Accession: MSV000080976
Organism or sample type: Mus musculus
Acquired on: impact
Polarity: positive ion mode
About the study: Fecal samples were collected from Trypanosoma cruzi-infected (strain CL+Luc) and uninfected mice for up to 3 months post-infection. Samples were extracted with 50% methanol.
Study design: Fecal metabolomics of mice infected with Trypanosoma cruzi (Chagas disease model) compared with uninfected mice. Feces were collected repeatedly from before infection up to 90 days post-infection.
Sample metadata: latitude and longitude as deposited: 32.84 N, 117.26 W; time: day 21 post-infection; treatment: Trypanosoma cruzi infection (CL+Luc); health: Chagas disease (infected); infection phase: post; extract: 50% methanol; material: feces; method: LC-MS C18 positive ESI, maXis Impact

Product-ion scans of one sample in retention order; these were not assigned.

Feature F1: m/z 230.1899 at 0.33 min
   Ion m/z  rel. int.
  230.1904         12
  205.0216          7
  184.0175          9
  163.9992          7
  162.9988         12
  116.9924          7
  114.0981         12
  100.0820        100
   98.9827          7
   84.9665         10

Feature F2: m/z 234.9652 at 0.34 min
   Ion m/z  rel. int.
  218.9892         49
  190.9930         51
  176.9437         36
  164.9973         36
  162.9993        100
  158.9328         46
  144.9880         35
  116.9934         44
   98.9821         81
   84.9670        100

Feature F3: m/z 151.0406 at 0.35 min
   Ion m/z  rel. int.
  146.0354         23
  128.0257         44
  123.0201         59
  118.0413         18
  110.0156         15
  105.0096        100
  100.0307         20
   96.9955         15
   86.9997         76
   68.9901         30

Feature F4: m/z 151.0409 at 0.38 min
   Ion m/z  rel. int.
  146.0356         27
  128.0254         51
  123.0199         58
  118.0412         20
  110.0144         14
  105.0096        100
  100.0313         23
   88.9970         13
   86.9997         83
   68.9906         22

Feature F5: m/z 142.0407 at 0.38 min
   Ion m/z  rel. int.
  137.0361         26
  123.0602         14
  119.0249         35
  105.0085         21
  101.0126         14
   98.9825         14
   95.0672         56
   87.0002         16
   84.9669         25
   81.0521        100

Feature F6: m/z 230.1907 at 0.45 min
   Ion m/z  rel. int.
  230.1906         12
  205.0244          8
  187.0146          5
  177.0310          4
  131.0250          3
  117.0082          5
  114.0975         14
  105.0104          4
  100.0822        100
   72.0531          3

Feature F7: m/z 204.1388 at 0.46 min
   Ion m/z  rel. int.
  204.1393         40
  200.9963         18
  195.0437         14
  193.0045         14
  182.9857         31
  174.9934         19
  158.1338        100
  157.0065         16
  151.0343         13
   71.0576         15

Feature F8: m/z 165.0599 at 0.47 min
   Ion m/z  rel. int.
  149.0515         11
  138.9973          8
  137.0351         12
  123.0494          7
  120.9869         13
  119.0260         11
  102.9773         28
   95.0557         25
   91.0601          9
   84.9671        100

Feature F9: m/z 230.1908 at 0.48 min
   Ion m/z  rel. int.
  230.1908         10
  213.1638          3
  205.0238          5
  171.1551          5
  117.0084          3
  114.0975         14
  105.0096          4
  101.0857          5
  100.0824        100
   84.0878          3

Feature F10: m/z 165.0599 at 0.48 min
   Ion m/z  rel. int.
  159.0381         13
  149.0497         11
  133.0582         14
  123.0509          9
  120.9877         10
  119.0252          9
  116.0413          8
  102.9763         17
   95.0566         20
   84.9668        100

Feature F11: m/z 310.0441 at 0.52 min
   Ion m/z  rel. int.
  264.0365          9
  257.0198          8
  256.0177         59
  239.0086         13
  238.0060        100
  224.9604          5
  219.9969         49
  201.9865          6
  136.0826          6
   84.0882          7

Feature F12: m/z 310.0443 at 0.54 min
   Ion m/z  rel. int.
  264.0382          8
  256.0175         57
  238.0064        100
  220.9995          6
  219.9958         51
  201.9850          7
  162.0593         10
  110.0775          6
   84.9654          6
   84.0881          6

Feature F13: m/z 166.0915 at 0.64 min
   Ion m/z  rel. int.
  160.0446          7
  159.0377         14
  133.0573         13
  120.0867        100
  105.0522         12
  104.0571         13
  103.0605         83
   93.0772          6
   91.0612          8
   84.9666         13

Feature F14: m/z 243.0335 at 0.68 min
   Ion m/z  rel. int.
  238.0059         10
  226.0433         24
  208.0341         25
  190.0230         15
  172.0118          9
  163.0632          9
  162.0605        100
  144.0505          8
  134.0651         27
  116.0548         12

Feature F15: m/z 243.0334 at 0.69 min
   Ion m/z  rel. int.
  236.0277         10
  226.0426         20
  208.0338         30
  190.0222         14
  172.0126          7
  162.0603        100
  150.0606          6
  144.0525          9
  134.0655         25
  116.0563          9

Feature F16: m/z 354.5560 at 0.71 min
   Ion m/z  rel. int.
  280.0183          7
  256.0158         17
  254.0353         12
  238.0064         23
  236.0268          6
  219.9953         13
  208.0488         56
  199.0440         22
  163.0621          6
  162.0600        100

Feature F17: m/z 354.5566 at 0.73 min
   Ion m/z  rel. int.
  256.0162         20
  254.0388         22
  238.0061         35
  236.0259          8
  219.9973         14
  208.0486         76
  199.0446         27
  163.0634         12
  162.0605        100
  134.0661         10

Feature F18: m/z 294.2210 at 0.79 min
   Ion m/z  rel. int.
  270.0216         25
  250.0232         22
  240.0410         21
  238.0598         11
  222.0287         33
  206.1216        100
  196.0503         21
  162.0613         25
  149.0671         13
  107.0556         32

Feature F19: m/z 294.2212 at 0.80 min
   Ion m/z  rel. int.
  277.1948         10
  270.0259         13
  250.0274         12
  222.0293         12
  207.1240         15
  206.1221        100
  196.0504         12
  162.0603         20
  107.0557         46
   84.0874         10

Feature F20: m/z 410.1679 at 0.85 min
   Ion m/z  rel. int.
  313.1192         10
  295.1061         35
  267.9892          8
  267.1130         19
  254.0385          9
  249.1043         20
  190.0669          9
  156.0822         39
  120.0856          8
  110.0775        100

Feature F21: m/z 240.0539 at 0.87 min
   Ion m/z  rel. int.
  178.0555          5
  174.0588         10
  162.0611         31
  151.0621          7
  150.0610        100
  134.0661          6
  132.0498         10
  127.0543          5
  118.0725          6
   81.0401          8

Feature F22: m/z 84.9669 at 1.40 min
   Ion m/z  rel. int.
   84.9669        100

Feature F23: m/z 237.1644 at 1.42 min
   Ion m/z  rel. int.
  234.9552        100
  220.1407         15
  203.9427         17
  198.9344         18
  183.9163         13
  169.9384         18
  167.9225         10
  149.0525         10
  107.0560         71
   72.0884         14

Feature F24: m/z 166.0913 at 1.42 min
   Ion m/z  rel. int.
  146.0648          7
  142.9902         44
  133.9853         16
  124.9801          8
  121.0884          7
  120.0867         65
  117.0622          7
  103.0603         44
  102.9755         28
   84.9665        100

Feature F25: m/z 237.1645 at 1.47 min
   Ion m/z  rel. int.
  234.9564        100
  220.1370         18
  216.9467         19
  203.9418         12
  201.9301         10
  198.9351         14
  183.9166         11
  169.9380         25
  107.0557         73
   72.0884         12

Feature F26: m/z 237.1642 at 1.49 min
   Ion m/z  rel. int.
  234.9567        100
  220.1362          8
  216.9465         17
  213.9288          7
  203.9445         10
  201.9262         10
  198.9358         11
  183.9208          9
  169.9356         15
  107.0554         86

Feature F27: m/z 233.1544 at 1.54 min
   Ion m/z  rel. int.
  216.9450        100
  203.9420         25
  198.9355         75
  194.9547         21
  186.9416         20
  168.9289         38
  158.9313         35
  107.0533         28
   86.1043         22
   84.9678         20

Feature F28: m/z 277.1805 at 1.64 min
   Ion m/z  rel. int.
  252.9641         37
  236.9535          7
  235.9546         13
  234.9559        100
  216.9469         22
  198.9382          4
  136.0817         14
  118.0934          8
  100.0833         12
   91.0613          4

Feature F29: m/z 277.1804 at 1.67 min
   Ion m/z  rel. int.
  252.9653         26
  248.9452          6
  236.9566         10
  235.9555         11
  234.9565        100
  216.9466         21
  198.9376          7
  136.0813         13
  118.0923          7
  100.0830          7

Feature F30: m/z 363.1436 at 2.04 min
   Ion m/z  rel. int.
  338.9161          5
  305.1027          8
  304.0955        100
  278.1164         49
  261.1106          6
  260.1065         39
  232.1085          5
  176.0772          6
  144.0698          5
   86.0407         11

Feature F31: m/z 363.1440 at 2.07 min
   Ion m/z  rel. int.
  338.9101          9
  314.8878          7
  305.1005          9
  304.0965        100
  278.1195         54
  260.1069         32
  239.0256          7
  232.1124          7
  150.0600         10
   86.0417         12

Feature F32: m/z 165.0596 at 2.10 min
   Ion m/z  rel. int.
  142.9901         13
  137.0616          7
  133.9866         13
  123.0491         10
  120.9861         10
  119.0577          5
  115.9739          5
  102.9768         28
   91.0617          6
   84.9669        100

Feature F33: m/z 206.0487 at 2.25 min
   Ion m/z  rel. int.
  184.9746          7
  179.0572          8
  178.0554        100
  174.9896         31
  160.0444         13
  156.9793         10
  146.0660          9
  132.0502         89
  118.0723          7
  104.0544          5

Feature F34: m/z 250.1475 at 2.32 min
   Ion m/z  rel. int.
  234.9566         90
  223.0489         14
  216.9465         22
  196.0801          9
  172.0797         14
  168.0867         20
  158.0994         11
  144.0861         24
  138.0687          9
  137.0650        100

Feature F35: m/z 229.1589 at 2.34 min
   Ion m/z  rel. int.
  200.9553          7
  175.9912          8
  149.0646          7
  123.0515         18
  121.0696          7
  116.0767        100
  107.0553          8
   86.1036         63
   72.0881         23
   70.0743         23

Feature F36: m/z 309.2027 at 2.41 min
   Ion m/z  rel. int.
  309.2032         22
  266.1894         30
  265.2124         12
  264.2104         58
  262.1936         11
  221.1691         49
  220.1849         10
  138.1142         12
  137.1130        100
   84.0884         10

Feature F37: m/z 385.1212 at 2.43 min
   Ion m/z  rel. int.
  242.0625          7
  224.0553          7
  191.0686         13
  190.0661        100
  147.0609         55
  144.0715         12
  119.0663          6
  112.0563         87
  110.0792          5
   96.0500          3

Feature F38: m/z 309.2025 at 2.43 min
   Ion m/z  rel. int.
  309.2036         27
  266.1902         36
  265.2145         11
  264.2112         62
  262.1976         10
  222.1715          9
  221.1686         42
  138.1155          9
  137.1134        100
   84.0881          8

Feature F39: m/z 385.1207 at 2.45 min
   Ion m/z  rel. int.
  242.0685          7
  224.0544          8
  191.0697         12
  190.0673        100
  147.0611         54
  144.0711         13
  120.0494          6
  112.0567         94
  110.0786          7
   96.0518          5

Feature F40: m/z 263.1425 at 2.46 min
   Ion m/z  rel. int.
  244.9417         11
  234.9556         19
  230.0374          9
  197.0447         15
  188.0776         17
  171.0684         14
  170.0659         43
  146.0675         10
  137.0657        100
   72.0881         12

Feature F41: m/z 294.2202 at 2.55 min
   Ion m/z  rel. int.
  282.0318         20
  254.0385         22
  206.1216         92
  162.0624         18
  149.0643         19
  136.0678         20
  120.0869        100
  107.0546         43
  103.0623         18
   84.0511         18

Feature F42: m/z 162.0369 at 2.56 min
   Ion m/z  rel. int.
  146.0653          8
  145.0551          8
  144.0498         80
  143.0416          8
  137.0645         14
  134.0655         44
  133.0570         10
  116.0549        100
  107.0567          8
   89.0462         32

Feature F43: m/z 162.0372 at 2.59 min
   Ion m/z  rel. int.
  145.0556         10
  144.0506         66
  134.0659         31
  133.0578         10
  117.0609          8
  116.0553        100
  107.0551         11
  106.0708          5
   91.0606          5
   89.0458         35

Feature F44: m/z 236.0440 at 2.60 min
   Ion m/z  rel. int.
  220.0328         11
  210.0486         10
  178.0543         19
  176.0762          9
  162.0603        100
  161.0521         38
  147.0505          9
  144.0502         14
  134.0646         10
  133.0579         14

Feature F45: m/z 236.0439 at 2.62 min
   Ion m/z  rel. int.
  228.0585          9
  220.0334         11
  210.0493         12
  178.0539         12
  163.0635          8
  162.0601        100
  161.0529         21
  144.0495         16
  134.0651          9
  133.0587         11

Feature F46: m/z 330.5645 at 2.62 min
   Ion m/z  rel. int.
  300.0428          8
  282.0323         43
  264.0220         16
  256.0532         17
  254.0373          7
  238.0426         15
  220.0323          9
  208.0648         13
  163.0636          9
  162.0604        100

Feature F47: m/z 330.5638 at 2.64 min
   Ion m/z  rel. int.
  300.0426          8
  282.0321         41
  264.0217         15
  256.0531         15
  238.0425         13
  220.0327          9
  210.0484          8
  208.0649         11
  163.0634          9
  162.0603        100

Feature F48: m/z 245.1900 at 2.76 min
   Ion m/z  rel. int.
  238.0444         21
  236.0282         15
  228.0584         23
  220.0322         15
  218.0169          9
  210.0482         30
  162.0603        100
  144.0495         11
  134.0663          8
   86.1038         27

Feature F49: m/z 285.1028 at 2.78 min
   Ion m/z  rel. int.
  285.1013         62
  260.1056         24
  242.0948         13
  214.1023        100
  186.1072         26
  185.0986         18
  171.0966         34
  159.0977         35
  156.0741         22
  134.1008         16

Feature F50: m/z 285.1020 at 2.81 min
   Ion m/z  rel. int.
  285.1020         70
  260.1061         22
  242.0943          8
  215.1047         18
  214.1020        100
  186.1074         32
  185.0986         12
  171.0958         32
  159.0977         30
  156.0730         16

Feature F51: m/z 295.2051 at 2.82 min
   Ion m/z  rel. int.
  278.1782         46
  208.0588         15
  206.1228        100
  162.0590         15
  161.1133         14
  150.0829         92
  136.0816         40
  120.0526         13
  108.0596         13
  107.0560         64

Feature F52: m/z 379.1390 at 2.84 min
   Ion m/z  rel. int.
  379.1425         13
  286.0981         50
  258.1022         19
  246.1021         30
  240.0917         28
  234.1286         56
  230.1094         16
  217.0969         18
  216.0931        100
  204.0948         16

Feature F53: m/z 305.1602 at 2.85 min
   Ion m/z  rel. int.
  305.1614        100
  264.2106         25
  214.1028         19
  170.1025         18
  144.1078         17
  137.0682         17
  130.0721         15
  110.0784         15
  107.0557         28
   84.0871         18

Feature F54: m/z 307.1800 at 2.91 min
   Ion m/z  rel. int.
  307.1801         24
  221.0500         21
  203.0386         19
  170.1021         31
  137.0647         37
  130.0719         13
  128.0771         22
  112.0931         76
   84.0879         12
   70.0730        100

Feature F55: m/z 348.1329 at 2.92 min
   Ion m/z  rel. int.
  348.1331        100
  331.1270         14
  330.1225         91
  248.1428         19
  245.1152          8
  244.1116         29
  216.1177          8
  206.1220         11
  132.0507         47
  129.1089         14

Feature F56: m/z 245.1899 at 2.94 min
   Ion m/z  rel. int.
  194.0762          9
  155.1231         14
  132.0495         12
  130.0695          9
  123.1219          9
  102.0978         20
   86.1038        100
   84.0876         18
   81.0781          9
   69.0776          8

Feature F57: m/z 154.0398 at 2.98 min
   Ion m/z  rel. int.
  147.0687          8
  146.0660         88
  145.0567         11
  143.0397          5
  133.0581          5
  132.0504          8
  129.0491         13
  128.0551        100
  117.0629          7
   91.0624          5

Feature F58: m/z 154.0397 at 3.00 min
   Ion m/z  rel. int.
  147.0690          9
  146.0652        100
  145.0558         10
  144.0506          6
  130.0694         12
  130.0484          6
  129.0502         19
  128.0555         94
  117.0633         11
   91.0630          5

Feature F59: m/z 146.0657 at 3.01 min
   Ion m/z  rel. int.
  146.0656         45
  132.0513          5
  130.0707          6
  130.0525          5
  129.0539         25
  128.0553        100
  118.0701          6
  117.0629          8
  105.0512          7
   91.0608         10

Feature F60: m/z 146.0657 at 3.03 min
   Ion m/z  rel. int.
  146.0657         40
  132.0511          6
  130.0695          6
  130.0486          6
  129.0556         31
  128.0553        100
  117.0632          9
  105.0517          7
  101.0444          6
   91.0611         18

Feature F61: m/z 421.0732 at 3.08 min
   Ion m/z  rel. int.
  339.2323         26
  321.2225         16
  284.0471         17
  276.1989         22
  266.0379        100
  248.0272         33
  240.0584         16
  238.0411         14
  214.0520         19
  146.0652         13

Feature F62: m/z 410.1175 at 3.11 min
   Ion m/z  rel. int.
  410.1187        100
  407.2351          4
  361.1557          5
  343.1457         16
  325.1357          8
  313.1334          3
  302.1885          5
  294.0338          3
  136.0808          3
  110.0781          4

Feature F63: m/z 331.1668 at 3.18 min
   Ion m/z  rel. int.
  331.1666        100
  284.0190          6
  268.1335          6
  175.0799          7
  147.1249          9
  146.0653          7
  130.0712         10
  123.0502         13
   86.1044         10
   84.0887         12

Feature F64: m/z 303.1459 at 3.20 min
   Ion m/z  rel. int.
  303.1441         32
  287.0212         15
  231.1239         38
  214.1029         12
  170.0654         12
  160.0996         10
  159.0973        100
  132.0870         26
  130.0704         13
   84.0883         15

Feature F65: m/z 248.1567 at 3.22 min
   Ion m/z  rel. int.
  241.0431         12
  226.0989         13
  225.0956        100
  223.0322         13
  210.0715         15
  155.1237         52
  131.0541         12
  112.1187         19
  107.0555         17
   84.0881         12

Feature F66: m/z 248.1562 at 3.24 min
   Ion m/z  rel. int.
  241.0424         15
  225.0951        100
  223.0318         21
  210.0713         14
  205.0225         13
  155.1233         64
  113.0775         16
  112.1183         24
  107.0552         15
   84.0883         19

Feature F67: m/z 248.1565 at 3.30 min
   Ion m/z  rel. int.
  226.0986         15
  225.0953        100
  210.0719         18
  155.1234         64
  131.0556         13
  120.0630         12
  113.0771         14
  112.1182         23
  107.0557         17
   84.0878         15

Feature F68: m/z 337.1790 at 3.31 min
   Ion m/z  rel. int.
  207.0707          8
  200.0967         13
  196.1014         49
  178.0916         34
  162.0608         40
  140.0774          9
  138.0973        100
  132.0863         36
  124.0815         12
   86.1043          7

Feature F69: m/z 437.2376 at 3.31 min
   Ion m/z  rel. int.
  437.2380        100
  306.1355         11
  305.1300         64
  288.1245          9
  287.1201         53
  269.1093         31
  256.1353          6
  251.1015          9
  135.1228          7
  120.0866         11

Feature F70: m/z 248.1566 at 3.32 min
   Ion m/z  rel. int.
  226.0991         14
  225.0954        100
  210.0726         15
  155.1236         59
  131.0554         13
  113.0773         14
  112.1186         25
  107.0560         15
   91.0614         12
   84.0883         16

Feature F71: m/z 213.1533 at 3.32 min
   Ion m/z  rel. int.
  149.1383          6
  136.1267          6
  135.1227        100
  133.1071         11
  107.0921         20
   95.0562          6
   93.0766         32
   91.0615         11
   83.0560          7
   79.0619         16

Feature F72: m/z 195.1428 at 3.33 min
   Ion m/z  rel. int.
  136.1251          7
  135.1227        100
  135.0501         11
  133.1069          9
  107.0921         15
  107.0564          9
  105.0772         12
   93.0766         26
   91.0608         11
   79.0621         14

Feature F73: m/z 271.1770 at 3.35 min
   Ion m/z  rel. int.
  206.1224         12
  191.0753         41
  165.0968         24
  163.0817         19
  155.1232         49
  150.0729         55
  135.0500         15
  112.1183         34
  107.0554        100
   84.0880         17

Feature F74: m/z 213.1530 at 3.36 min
   Ion m/z  rel. int.
  151.1184          9
  135.1223        100
  133.1063         30
  107.0917         26
  105.0774         13
   93.0765         34
   91.0605         10
   84.9669         10
   81.0767          9
   79.0622         21

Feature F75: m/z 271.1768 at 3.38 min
   Ion m/z  rel. int.
  191.0745         27
  165.0952         18
  163.0812         22
  155.1238         45
  150.0730         47
  135.0502         16
  113.0778         12
  112.1186         36
  107.0555        100
   84.0874         18

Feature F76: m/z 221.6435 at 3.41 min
   Ion m/z  rel. int.
  206.1223         18
  162.0607         11
  149.0657          2
  144.0508          2
  134.0666          2
  121.0712          4
  108.0588          7
  107.0554        100
  105.0512          2
   72.0890          3

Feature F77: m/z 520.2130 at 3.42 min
   Ion m/z  rel. int.
  520.2121         27
  442.2730         22
  440.2575         51
  294.2210         60
  284.0634         27
  277.1943         27
  274.1954         30
  206.1222         41
  204.1067        100
  147.0497         51

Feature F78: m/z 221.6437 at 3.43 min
   Ion m/z  rel. int.
  210.0486          6
  207.1270          3
  206.1222         22
  192.0370          3
  162.0595         17
  149.0667          4
  134.0668          3
  124.0807          5
  108.0587          8
  107.0555        100

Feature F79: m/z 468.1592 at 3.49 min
   Ion m/z  rel. int.
  468.1594        100
  455.2577          6
  307.2049          6
  306.2208          5
  277.1950          5
  236.1326         30
  235.1478          6
  206.1223         30
  205.1380          5
  137.0655          7

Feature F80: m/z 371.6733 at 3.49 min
   Ion m/z  rel. int.
  245.1326         39
  217.1383         92
  181.0665         15
  170.0994         23
  153.0719         53
  120.0871         40
  111.0615         14
  110.0778        100
   86.1043         18
   70.0731         15

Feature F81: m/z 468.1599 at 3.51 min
   Ion m/z  rel. int.
  468.1600        100
  455.2567          3
  307.2057          3
  294.0345          2
  277.1935          3
  236.1327         16
  235.1477          3
  206.1221         18
  205.1362          2
  137.0654          4

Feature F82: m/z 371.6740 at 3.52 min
   Ion m/z  rel. int.
  245.1327         27
  217.1376        100
  210.0820         21
  181.0667         23
  170.0969         19
  153.0719         50
  120.0866         49
  110.0777         97
   84.0517         20
   70.0725         24

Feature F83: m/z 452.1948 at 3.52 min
   Ion m/z  rel. int.
  452.1944        100
  318.1009          6
  300.1889         12
  299.1862         64
  273.1730         18
  260.0615         14
  239.1778         17
  215.1308         10
  188.0402          9
  157.9940         10

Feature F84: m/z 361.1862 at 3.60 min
   Ion m/z  rel. int.
  361.1869         81
  359.1569          1
  303.1839          2
  291.1741          2
  290.1706         17
  289.1658        100
  231.1247          2
  206.1243          1
  136.0816          1
   86.1042          1

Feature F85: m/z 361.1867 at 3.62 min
   Ion m/z  rel. int.
  361.1857         76
  303.1785          3
  291.1729          2
  290.1700         15
  289.1663        100
  273.1703          2
  231.1251          3
  147.1225          1
  120.0879          2
   84.0876          2

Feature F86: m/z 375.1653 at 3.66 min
   Ion m/z  rel. int.
  375.1660         75
  317.1550          5
  304.1484         14
  303.1455        100
  245.1398          5
  167.0966          7
  166.0917         10
  148.0813          8
  120.0865         12
   86.1044         11

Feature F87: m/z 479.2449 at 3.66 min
   Ion m/z  rel. int.
  479.2451         91
  354.2307         62
  263.1430         33
  215.1433         30
  193.1283         36
  187.1490        100
  175.1168         28
  126.0276         27
  120.0866         39
  116.0770         27

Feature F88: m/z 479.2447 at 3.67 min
   Ion m/z  rel. int.
  479.2454         34
  354.2314         26
  263.1434         30
  215.1430         27
  193.1276         12
  187.1488        100
  175.1170         12
  126.0272         15
  120.0866         40
  116.0765         30

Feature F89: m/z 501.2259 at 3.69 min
   Ion m/z  rel. int.
  501.2252         46
  499.2580         12
  442.1527         27
  372.1490          8
  340.1205         12
  317.1372         23
  236.1329         24
  177.0591         15
  148.0093        100
  144.1071          8

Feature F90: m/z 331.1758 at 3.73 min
   Ion m/z  rel. int.
  331.1756         90
  329.1489          3
  261.1610          1
  260.1587          9
  259.1561        100
  259.0910          2
  201.1166          3
  195.1230          1
  191.0635          2
  143.0916          2

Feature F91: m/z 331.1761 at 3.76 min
   Ion m/z  rel. int.
  331.1767         94
  287.2062          4
  269.1927          6
  261.1578          2
  260.1591         13
  259.1560        100
  241.2038          3
  201.1141          3
  137.1009          2
  119.0905          2

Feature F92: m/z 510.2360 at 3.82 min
   Ion m/z  rel. int.
  510.2354        100
  434.1862         13
  376.1415         12
  358.2324          8
  357.2271         40
  331.2120         15
  273.1707         19
  260.0604         18
  215.1303         14
  188.0401         13

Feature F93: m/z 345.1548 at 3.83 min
   Ion m/z  rel. int.
  345.1547        100
  287.1476         11
  274.1380          6
  273.1346         88
  215.1257          4
  215.0965          3
  133.1075          3
  119.0938          3
  107.0932          3
   95.0922          4

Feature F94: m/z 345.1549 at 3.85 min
   Ion m/z  rel. int.
  345.1540         96
  327.0999          5
  287.1509          9
  274.1368         12
  273.1347        100
  215.1342          7
  215.0974          4
  147.1208          4
  131.0925          4
   95.0929          4

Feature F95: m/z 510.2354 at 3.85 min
   Ion m/z  rel. int.
  510.2364        100
  434.1823         11
  376.1424         12
  358.2289         11
  357.2271         50
  331.2131         22
  273.1697         24
  260.0605         19
  215.1295         12
  188.0389         13

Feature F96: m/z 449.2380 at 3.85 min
   Ion m/z  rel. int.
  449.2372         88
  447.2310          3
  378.2200         20
  377.2176        100
  308.1141          5
  180.1058          5
  173.1308          3
  130.0580          3
  120.0862          4
   86.1027          3

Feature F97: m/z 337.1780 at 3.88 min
   Ion m/z  rel. int.
  323.1640          5
  182.0857         22
  181.1021          7
  165.0792         10
  164.0761        100
  138.0957          2
  137.0854          3
  136.0812         35
  124.0819         21
  119.0916          2

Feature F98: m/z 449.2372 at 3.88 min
   Ion m/z  rel. int.
  449.2378        100
  447.2318          9
  378.2238         19
  377.2179         89
  308.1181          9
  290.1074          8
  269.1372         11
  267.1217         14
  180.1062         20
  110.0759          8

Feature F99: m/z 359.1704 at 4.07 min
   Ion m/z  rel. int.
  359.1711         52
  288.1529          9
  287.1507        100
  269.1259         14
  215.1311         25
  205.1632          7
  157.1070          9
  145.1078          7
  119.0915          8
  105.0768         10

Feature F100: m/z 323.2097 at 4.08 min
   Ion m/z  rel. int.
  166.0903         16
  164.0759         18
  147.1226         14
  136.0813         13
  133.1072         30
  131.0760        100
  126.0967         12
  105.0765         17
  103.0823         41
   59.0576         14
